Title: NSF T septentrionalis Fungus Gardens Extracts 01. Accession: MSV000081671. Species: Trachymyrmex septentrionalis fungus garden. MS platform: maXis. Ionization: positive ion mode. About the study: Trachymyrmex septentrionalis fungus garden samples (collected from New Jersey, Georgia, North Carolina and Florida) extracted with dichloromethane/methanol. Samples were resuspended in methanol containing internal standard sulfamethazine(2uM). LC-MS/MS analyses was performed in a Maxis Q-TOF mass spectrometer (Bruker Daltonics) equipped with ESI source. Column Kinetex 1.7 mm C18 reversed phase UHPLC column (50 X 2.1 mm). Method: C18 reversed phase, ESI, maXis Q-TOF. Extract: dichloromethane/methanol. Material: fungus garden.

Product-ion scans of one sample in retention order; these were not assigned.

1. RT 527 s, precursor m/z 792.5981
               m/z Relative intensity
=====================================
          790.6074                 32
          789.5743                 16
          783.5560                 15
          777.5873                 13
          776.5981                 20
          775.5807                 39
          774.8712                 12
          774.5848                100
          759.5955                 46
          758.5880                 52
          757.5788                 25
          756.5756                 44
          751.6981                 14
          745.4831                 26
          692.5129                 30
          653.4838                 18
          652.4719                 34
          621.4753                 15
          604.5389                 18
          603.5170                 50
          513.3601                 26
          512.3726                 12
          498.3738                 36
          496.3558                 21
          494.3496                 16
          491.3605                 16
          465.2418                 15
          464.3028                 13
          454.3336                 15
          430.2879                 21
          341.2247                 13
          335.2183                 16
          303.9795                 19
          279.2253                 12
          261.2169                 14
          184.0728                 76

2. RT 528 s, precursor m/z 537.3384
               m/z Relative intensity
=====================================
          537.3405                100
          535.4076                  8
          535.3286                 28
          523.4099                  9
          479.2646                  9
          478.3243                  8
          477.3152                 21
          459.1621                  8
          452.9515                  9
          438.2826                  7
          426.2141                  6
          425.2117                  6
          424.2018                 12
          423.2071                  9
          422.1706                  7
          422.1350                  9
          421.2584                 17
          366.1931                  6
          365.1886                  7
          351.1369                  8
          343.2083                  6
          310.3257                  8
          295.1418                 10
          293.1754                 10
          259.2273                  6
          252.1272                  8
          237.1087                  9
          234.1106                  9
          225.0399                 10
          221.1074                  8
          213.0741                 46
          205.1387                  5
          200.1007                 10
          195.0613                  9
          193.0453                  8
          187.1474                 11

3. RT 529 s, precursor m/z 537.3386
               m/z Relative intensity
=====================================
          537.3439                100
          535.3227                 32
          534.5750                 10
          534.4802                 10
          478.3167                 17
          477.3178                 63
          464.5177                  9
          447.4506                 10
          437.2699                  4
          434.3384                 19
          427.2283                 10
          425.2140                 14
          423.1929                 23
          421.2600                 28
          418.2245                  9
          380.2086                 10
          366.1925                  6
          365.1892                 18
          350.1304                 15
          343.2101                 11
          335.0413                  9
          331.2584                 12
          325.1900                  6
          320.1906                  8
          297.1128                  7
          285.0153                 11
          282.2856                  9
          269.1390                 22
          213.0738                 77
          207.1082                 13
          195.0650                 34
          191.1377                 13
          184.0722                  9
          177.1616                  9
          171.0842                  9

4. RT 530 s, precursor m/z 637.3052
               m/z Relative intensity
=====================================
          637.2998                100
          635.4030                  6
          607.3656                  5
          582.2513                  6
          581.2316                  6
          554.4016                  4
          492.3615                  4
          469.1206                  4
          457.2195                  4
          430.2975                  4
          413.0524                  4
          394.0782                  3
          393.0845                 36
          392.2442                  5
          387.2658                  5
          380.2233                  5
          340.1666                  4
          338.0200                  4
          337.0259                  9
          334.1023                  4
          333.2177                  4
          332.1407                  5
          321.2314                  4
          316.1436                  4
          308.1120                  3
          305.2101                  5
          281.1388                  4
          275.1011                  4
          274.1873                  4
          260.9876                  9
          251.0862                  4
          239.1313                  5
          219.1888                  4
          216.1645                  5
          191.0245                  4
          189.1651                  3

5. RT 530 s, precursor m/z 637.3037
               m/z Relative intensity
=====================================
          637.3023                100
          635.3830                  7
          634.6105                  5
          634.3983                  6
          624.7365                  8
          622.4153                  6
          607.3577                  9
          582.2477                  6
          581.2385                 10
          576.3800                  5
          556.4280                  7
          555.4251                  7
          526.4341                  5
          517.2691                  7
          469.1183                  7
          449.1534                  6
          443.2753                  7
          439.2937                  5
          431.1778                  6
          421.2733                 11
          406.2295                  6
          405.1954                  9
          394.0883                  6
          393.0836                 43
          375.2047                  6
          354.1919                 10
          337.0281                 28
          314.0648                  6
          290.1764                 10
          273.1780                  5
          271.1641                  6
          267.1543                  8
          251.0897                  7
          249.1104                  8
          231.0805                  8
          219.2139                  8

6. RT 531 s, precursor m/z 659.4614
               m/z Relative intensity
=====================================
          628.2810                 22
          626.5820                 19
          621.4083                 28
          582.3065                 17
          581.3985                 19
          563.5022                100
          563.3751                 39
          561.4993                 16
          561.3532                 19
          507.3361                 24
          506.3269                 16
          469.2776                 16
          465.3392                 19
          447.2883                 47
          389.2565                 38
          361.2996                 15
          351.1576                 16
          313.2004                 20
          309.2242                 26
          306.1523                 18
          295.1154                 17
          293.1306                 16
          281.0925                 23
          267.1814                 24
          261.1097                 20
          239.0884                 60
          237.2243                 21
          233.1694                 36
          231.1281                 17
          223.1750                 23
          217.0444                 23
          215.1877                 15
          184.0722                 17

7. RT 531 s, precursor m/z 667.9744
               m/z Relative intensity
=====================================
          666.3938                 66
          665.5901                 65
          665.4141                 63
          639.9633                 27
          619.3840                 42
          605.3952                 28
          574.4520                 30
          573.4969                100
          564.3793                 43
          563.3784                 47
          551.4909                 31
          543.3854                 32
          524.4617                 39
          523.4551                 51
          506.3431                 32
          505.3396                 33
          502.3247                 27
          465.2802                 33
          448.3052                 36
          447.2957                 41
          420.4226                 30
          371.2446                 43
          369.3202                 50
          352.2846                 40
          351.3176                 33
          351.2978                 34
          349.2943                 30
          333.2958                 37
          332.2351                 27
          331.2126                 46
          311.2924                 27
          300.2928                 34
          298.2848                 39
          261.2186                 27
          260.0913                 30
          233.1787                 48

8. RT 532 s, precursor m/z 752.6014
               m/z Relative intensity
=====================================
          752.5976                 82
          750.5910                100
          749.4593                 10
          737.6077                  8
          736.5920                 28
          735.5933                 23
          734.5918                 66
          711.9688                 11
          711.5035                 10
          691.4235                 10
          682.5286                  8
          669.5060                 19
          668.4996                 20
          667.4916                 41
          631.5181                  8
          614.4827                  8
          613.5169                 16
          591.5288                 12
          579.5316                 15
          578.5207                 47
          577.5165                 36
          564.5070                  8
          563.4938                 11
          549.1979                  9
          514.3652                  8
          512.3525                 11
          475.3743                 21
          474.3781                 81
          468.3347                  7
          467.3796                  9
          456.3647                 10
          383.3602                  8
          277.2193                 11
          236.1517                  8
          184.1034                  9
          184.0732                 47

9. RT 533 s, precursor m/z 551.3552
               m/z Relative intensity
=====================================
          551.3492                100
          549.4360                  4
          549.3705                  7
          549.3433                  7
          548.5786                  4
          545.9728                  4
          501.3518                  6
          492.4413                  6
          492.3390                  6
          491.3335                  9
          454.9210                  5
          441.2487                  6
          440.2311                  5
          439.3210                  5
          439.2288                 25
          379.2053                 10
          357.0800                  4
          311.1205                  6
          271.9827                  5
          268.0894                  5
          267.0043                  6
          265.1239                  4
          256.9768                  4
          250.1458                  6
          248.1646                  6
          247.9840                  4
          247.0096                  4
          246.1576                  4
          241.2776                  5
          226.1324                  5
          222.9733                  6
          211.0998                  5
          208.1323                  9
          202.0881                  5
          187.0834                  5
          185.0786                 12

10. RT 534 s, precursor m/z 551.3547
               m/z Relative intensity
=====================================
          551.3503                100
          549.3351                 24
          534.2086                  7
          503.4298                  8
          489.3387                  6
          485.3057                  7
          462.9786                  6
          440.2275                 13
          439.2320                 32
          437.3258                  7
          437.2100                  9
          391.1978                  8
          381.1495                  6
          379.2086                  7
          368.2116                  5
          319.1833                  6
          313.1103                  6
          312.1318                  6
          309.1412                  6
          300.0561                  9
          299.3481                  9
          282.1193                  7
          268.0873                  5
          267.0745                  6
          258.1900                  7
          256.0786                  8
          251.2057                  6
          251.0917                  6
          248.1679                  5
          235.1946                  5
          232.0394                  7
          230.1363                  6
          225.0814                  6
          209.0712                 11
          206.1171                  8
          185.0820                 17

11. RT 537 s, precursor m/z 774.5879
               m/z Relative intensity
=====================================
          772.6175                 60
          772.4930                  8
          771.6109                 63
          759.5926                  7
          758.5842                 28
          757.5819                 87
          756.5795                100
          715.4414                  5
          694.0087                  8
          687.5341                 12
          687.5029                  9
          686.5001                  6
          685.4946                 18
          632.5733                 10
          631.5672                 23
          604.5375                  6
          603.5286                 10
          599.5072                  5
          579.5312                  8
          577.5159                 11
          575.5001                  6
          574.4938                  7
          573.4849                  8
          499.3871                  9
          498.3780                 12
          496.3604                 19
          494.3405                 15
          490.3596                  8
          476.3298                  6
          392.2947                  5
          340.3369                  5
          325.2695                 12
          279.1680                  5
          236.1496                  5
          195.0046                 19
          184.0717                 13

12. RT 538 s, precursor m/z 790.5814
               m/z Relative intensity
=====================================
          790.5828                100
          788.5978                  8
          788.4926                  9
          775.5797                  8
          774.5806                  7
          773.5712                 11
          772.5722                 20
          759.6056                 10
          758.5914                 52
          756.5854                 20
          747.3452                  7
          730.5129                  8
          685.5178                  9
          652.4812                 11
          622.4985                  9
          604.5282                 14
          603.5248                 24
          602.5544                  7
          574.4931                 10
          549.4965                  8
          534.4124                  8
          528.3599                  9
          523.6832                  7
          515.2558                  8
          510.3386                  9
          500.3864                  9
          500.3103                  7
          498.3729                 24
          496.3728                  8
          493.3909                 15
          423.7314                  8
          348.2128                 10
          218.1396                  7
          195.0016                 17
          185.0848                  7
          184.0720                 23

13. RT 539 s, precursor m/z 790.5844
               m/z Relative intensity
=====================================
          790.5817                100
          788.5959                 17
          787.5355                 20
          781.4855                 11
          774.5795                 26
          773.5889                 10
          772.5793                 27
          762.5986                 10
          759.7775                 11
          759.6049                 37
          758.5831                 63
          756.5729                 12
          730.4695                 10
          706.4993                 10
          701.5173                 15
          670.4664                 10
          617.5438                 15
          614.9254                 10
          611.5105                 10
          603.5289                 12
          578.5245                 10
          533.4372                 18
          529.3540                 15
          528.3523                 15
          499.3921                 13
          498.3748                 35
          493.3836                 11
          481.3741                 11
          480.3663                 11
          378.7613                 12
          306.1226                 12
          261.2716                 12
          236.1465                 15
          213.0867                 11
          190.1298                 10
          184.0730                 42

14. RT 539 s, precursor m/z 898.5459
               m/z Relative intensity
=====================================
          895.5104                  8
          883.1688                  5
          882.7410                  4
          861.2568                  5
          847.4814                  4
          837.4662                  4
          799.4731                  5
          760.4764                  6
          621.4631                  4
          603.4637                  4
          599.5075                  7
          597.4843                 11
          596.4702                 29
          595.5651                  5
          595.4741                100
          584.2220                  4
          553.2388                  4
          536.4445                  5
          481.3558                  5
          368.2178                  5
          365.1209                  4
          363.0725                  5
          335.2611                  4
          313.2672                  4
          304.0800                  4
          286.0912                  5
          284.9967                  4
          283.9993                  5
          283.0222                  5
          268.0536                  7
          267.0753                  4
          257.1868                  4
          254.2565                  4
          220.0369                  6
          193.1226                  5
          188.0976                  5

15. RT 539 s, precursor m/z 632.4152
               m/z Relative intensity
=====================================
          632.4087                100
          630.6195                  6
          630.3950                 19
          629.4041                  9
          615.4949                  6
          576.3505                  5
          573.3976                 11
          572.3903                 41
          571.3719                  6
          570.3730                  6
          521.2860                 12
          520.2762                 12
          517.3613                  5
          516.3181                 11
          515.2697                  9
          470.2523                  5
          457.3017                  6
          436.2617                  6
          345.9967                  5
          327.2281                  5
          316.0530                  6
          312.1461                  6
          308.1493                 14
          305.1572                  5
          294.1810                  7
          293.1722                 11
          290.1369                  6
          289.1221                  5
          270.1482                  7
          266.1353                  8
          263.1423                  7
          249.1044                  7
          236.0762                  6
          219.0385                  7
          211.0939                 28
          193.0831                  5

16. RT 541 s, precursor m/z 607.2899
               m/z Relative intensity
=====================================
          607.2872                100
          605.5778                  2
          604.5805                  1
          604.3798                  2
          589.4458                  1
          580.3081                  1
          579.2982                  2
          579.2534                  3
          575.2831                  2
          550.2850                  3
          548.2714                  6
          547.4863                  2
          547.2656                 18
          543.3619                  2
          513.3688                  3
          476.1395                  3
          465.1062                  4
          463.3150                  1
          461.2362                  4
          459.1388                  3
          419.2444                  2
          391.2589                  1
          351.2983                  3
          351.2225                  3
          326.1547                  3
          311.2962                  4
          309.2775                  2
          305.2035                  3
          285.2422                  4
          272.1290                  2
          262.1434                  6
          250.2387                  4
          250.1612                  4
          248.1296                  3
          221.0685                  3
          197.0795                  5

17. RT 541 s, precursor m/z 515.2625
               m/z Relative intensity
=====================================
          515.2689                100
          488.2630                  8
          474.0881                  6
          469.3624                  5
          458.7651                  3
          387.2399                  9
          365.1303                  7
          309.1718                  6
          265.0296                  9
          230.9355                 11
          207.0936                  7
          183.0842                  6

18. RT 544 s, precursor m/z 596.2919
               m/z Relative intensity
=====================================
          596.2913                100
          594.3910                  3
          593.5869                  2
          593.5460                  3
          593.4048                  3
          593.3586                  3
          591.4152                  2
          582.3913                  2
          573.3779                  1
          566.3035                  1
          545.2686                  1
          544.2571                  2
          498.2742                  2
          494.3044                  2
          485.2872                  2
          468.3651                  3
          447.2713                  2
          441.2146                  2
          433.1487                  2
          429.1680                  2
          421.2746                  2
          391.1455                  2
          366.2629                  2
          357.1465                  2
          355.0740                  3
          349.3066                  2
          331.3019                  3
          296.2544                  2
          295.3404                  3
          278.1720                  3
          267.0205                  4
          264.1370                  2
          261.2263                  2
          239.0883                  3
          238.1083                  3
          221.1579                  2

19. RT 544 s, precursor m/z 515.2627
               m/z Relative intensity
=====================================
          515.2621                100
          513.5110                  3
          513.3766                  5
          512.5544                  3
          512.3839                  5
          512.3317                  2
          511.4159                  2
          495.8310                  3
          495.3797                  4
          480.4803                  6
          454.2579                  5
          431.2851                  4
          423.3702                  4
          405.1858                  5
          386.1827                  3
          366.1935                  3
          349.2647                  7
          293.2202                  3
          284.7508                  4
          281.9536                  4
          267.0511                  2
          241.2700                  3
          190.8943                  2
          184.0724                  6
          182.1157                  2

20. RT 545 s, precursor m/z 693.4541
               m/z Relative intensity
=====================================
          693.4533                100
          691.5192                 12
          691.4461                 11
          690.4744                  7
          632.4148                 10
          595.4694                  6
          577.5165                  9
          564.5025                  8
          551.4878                 19
          550.4909                 10
          549.4818                 47
          524.4766                  7
          523.4786                  8
          507.3793                  9
          505.5905                  7
          505.3552                 19
          504.2592                  6
          473.3473                  7
          447.2887                 11
          437.2242                 13
          407.2341                  6
          396.2064                  6
          389.2543                 15
          380.3141                 10
          378.3123                  7
          352.2830                  6
          327.1343                  9
          321.2071                  7
          313.2735                 18
          306.1903                  6
          300.2060                  8
          297.1362                  6
          295.0404                  7
          283.2575                  7
          262.1245                  6
          239.2347                 13

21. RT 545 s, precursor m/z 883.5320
               m/z Relative intensity
=====================================
          883.5308                100
          881.7268                 12
          881.6665                 12
          881.6007                 20
          881.4972                 13
          880.4771                 11
          879.4794                 12
          763.6179                 13
          761.5325                 11
          620.2951                 17
          614.5068                 11
          591.3931                 11
          590.4986                 11
          583.4720                 41
          577.5173                 16
          559.1434                 11
          535.3521                 15
          526.4124                 13
          505.3882                 16
          472.2313                 19
          431.2389                 11
          424.2530                 10
          420.2587                 10
          420.1664                 11
          419.2273                 10
          413.2018                 12
          413.1034                 12
          349.0279                 11
          339.2865                 10
          304.1215                 17
          283.1553                 15
          283.0146                 11
          281.0652                 12
          246.0854                 13
          221.0463                 13
          209.0825                 11

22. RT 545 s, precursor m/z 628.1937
               m/z Relative intensity
=====================================
          570.3790                  4
          463.3000                  7
          429.0834                  3
          382.2162                  3
          373.0851                  9
          372.1019                  3
          371.1039                  9
          361.0233                  8
          360.0264                  9
          359.0342                 14
          357.0710                 11
          356.0703                 37
          355.0688                100
          343.0150                  5
          342.0101                  4
          341.0158                 10
          303.0231                  6
          301.0614                  7
          300.0627                 15
          299.0618                 37
          288.0062                  4
          286.0082                 11
          285.0073                 43
          283.0419                  3
          281.0546                 19
          268.9728                  5
          268.0048                  3
          266.9995                 13
          266.1420                 11
          228.0241                  4
          227.0254                  3
          226.0500                  6
          225.0447                 13
          224.0658                  7
          223.0638                 22
          207.0275                  5

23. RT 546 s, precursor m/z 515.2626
               m/z Relative intensity
=====================================
          515.2634                100
          513.4860                  7
          513.3783                 10
          496.5003                  7
          488.2865                 12
          478.3582                  3
          465.1677                  6
          422.1651                  5
          361.0642                  7
          358.1786                  4
          326.0795                  7
          323.1769                  5
          292.1562                  9
          283.2574                 11
          274.1813                 12
          265.2500                  7
          265.2109                 10
          265.0841                  4
          203.9785                 11
          183.1018                  8
          172.9864                  5

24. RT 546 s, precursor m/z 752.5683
               m/z Relative intensity
=====================================
          750.5820                 55
          750.4709                 17
          736.6063                 39
          735.5950                 35
          734.5895                100
          733.5867                 19
          732.5710                 53
          713.9618                 19
          711.4780                 19
          669.4927                 18
          667.4919                 84
          613.5131                 17
          579.5406                 23
          578.5236                 37
          577.5201                 66
          563.5176                 24
          556.5205                 24
          555.4921                 35
          554.4952                 68
          508.4837                 22
          498.3976                 19
          496.3587                 30
          474.3853                 74
          467.3703                 23
          456.3571                 26
          378.3080                 22
          345.3005                 22
          292.2638                 35
          281.2687                 24
          280.2661                 35
          276.2462                 26
          275.2355                 60
          274.2539                 81
          257.2246                 76
          245.2274                 44
          184.0720                 85

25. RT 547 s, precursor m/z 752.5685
               m/z Relative intensity
=====================================
          750.5931                 81
          737.6231                 24
          736.6108                 71
          735.5911                 26
          734.5933                 79
          733.5800                 36
          732.5774                 66
          711.9644                 53
          711.4761                 20
          667.4871                 81
          592.5480                 20
          591.5441                 21
          579.5420                 22
          578.5250                 43
          577.5211                100
          565.5208                 21
          554.4913                 80
          536.4957                 25
          525.4774                 25
          514.3807                 24
          493.3834                 19
          475.3745                 22
          474.3730                 67
          467.3762                 39
          344.1604                 27
          332.2859                 20
          292.2655                 38
          280.2631                 62
          275.2358                 68
          274.2545                 79
          263.2379                 20
          258.2347                 18
          257.2244                 22
          245.2261                 27
          231.2069                 19
          184.0734                 98

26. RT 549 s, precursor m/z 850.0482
               m/z Relative intensity
=====================================
          847.6494                  6
          847.5243                  7
          847.4838                  6
          846.5342                 19
          831.5897                  3
          808.9960                  9
          808.0053                100
          807.8212                  3
          792.4756                  3
          791.5153                  5
          791.4770                  3
          777.3646                  3
          772.5437                  3
          735.5999                  3
          732.5609                  3
          714.9601                  3
          703.5029                  5
          605.4899                  3
          577.5095                  3
          576.5100                  5
          575.5029                 25
          561.3433                  3
          554.4998                  3
          506.1675                  3
          474.3605                  3
          466.3335                  3
          366.1712                  3
          315.2036                  3
          311.2841                  3
          287.2055                  3
          276.2660                  3
          257.1124                  3
          255.0938                  3
          241.0500                  4
          233.0699                  3
          209.1454                  3

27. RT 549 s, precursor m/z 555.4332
               m/z Relative intensity
=====================================
          553.8458                  4
          553.4326                  3
          552.5505                  6
          537.3589                  4
          448.2680                  3
          447.1337                  4
          446.2479                 18
          419.2362                  4
          388.2368                  3
          357.0764                  3
          340.2881                  4
          334.1249                  6
          303.1619                  5
          297.0836                  4
          282.0679                  3
          263.1601                  5
          249.1508                  3
          238.1333                  8
          237.1308                 15
          236.1276                100
          234.1100                 10
          224.1332                  4
          209.1364                  7
          208.1676                  5
          208.1340                 10
          206.1162                  9
          193.1145                  3
          188.1058                  4
          187.1421                  4
          186.1585                  3
          182.1271                  3
          181.1188                 16
          180.1096                  5
          179.1023                  3
          177.0893                  4
          175.0740                  8

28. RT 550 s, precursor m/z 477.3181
               m/z Relative intensity
=====================================
          477.3186                100
          475.4072                  5
          444.4145                  5
          418.2148                  7
          412.2242                  8
          366.1940                 15
          365.1893                 37
          351.0235                 10
          337.0941                 10
          323.2545                  8
          241.1445                  3
          235.1436                  8
          233.0869                  7
          231.0208                  7
          225.1833                  9
          213.1821                  8
          184.0746                  5
          166.0718                  7

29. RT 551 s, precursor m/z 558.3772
               m/z Relative intensity
=====================================
          558.3796                 85
          501.3765                  8
          500.3708                 25
          455.0433                  6
          448.2670                 45
          447.2546                 24
          446.2516                100
          415.3570                  7
          404.2722                  7
          388.2479                 16
          385.2216                  6
          335.1266                  9
          334.1242                 41
          306.1670                  6
          305.1938                 10
          290.1360                 11
          285.1490                  7
          274.1040                 11
          272.1223                  7
          270.1233                  6
          267.1620                  8
          255.1449                 11
          254.1344                 24
          253.1132                  7
          251.0753                  7
          235.1116                  7
          234.1181                 15
          222.0768                  6
          216.1028                 16
          208.1353                  6
          197.0810                 67
          193.0897                  6
          191.1246                  7
          190.1206                 24
          181.0821                  8
          179.0660                 14

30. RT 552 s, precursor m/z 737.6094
               m/z Relative intensity
=====================================
          737.6100                 32
          735.5897                 52
          735.4776                  3
          735.4399                  3
          734.5946                100
          734.4880                  3
          733.5807                 25
          695.4594                  4
          677.4201                  5
          598.4921                  5
          597.4818                 10
          596.4704                  7
          595.4703                 16
          593.5369                  3
          592.5350                  4
          575.4969                  5
          563.5105                  4
          500.3822                  6
          499.3815                 16
          498.3773                 21
          497.3619                  3
          496.3651                  5
          491.3604                  3
          481.3693                  4
          480.3698                 11
          475.3818                  4
          474.3826                 21
          473.3667                 15
          472.3615                 22
          471.3495                 10
          470.3486                 11
          395.2447                  3
          362.1600                  5
          304.2788                  3
          261.2156                  3
          236.1507                  6
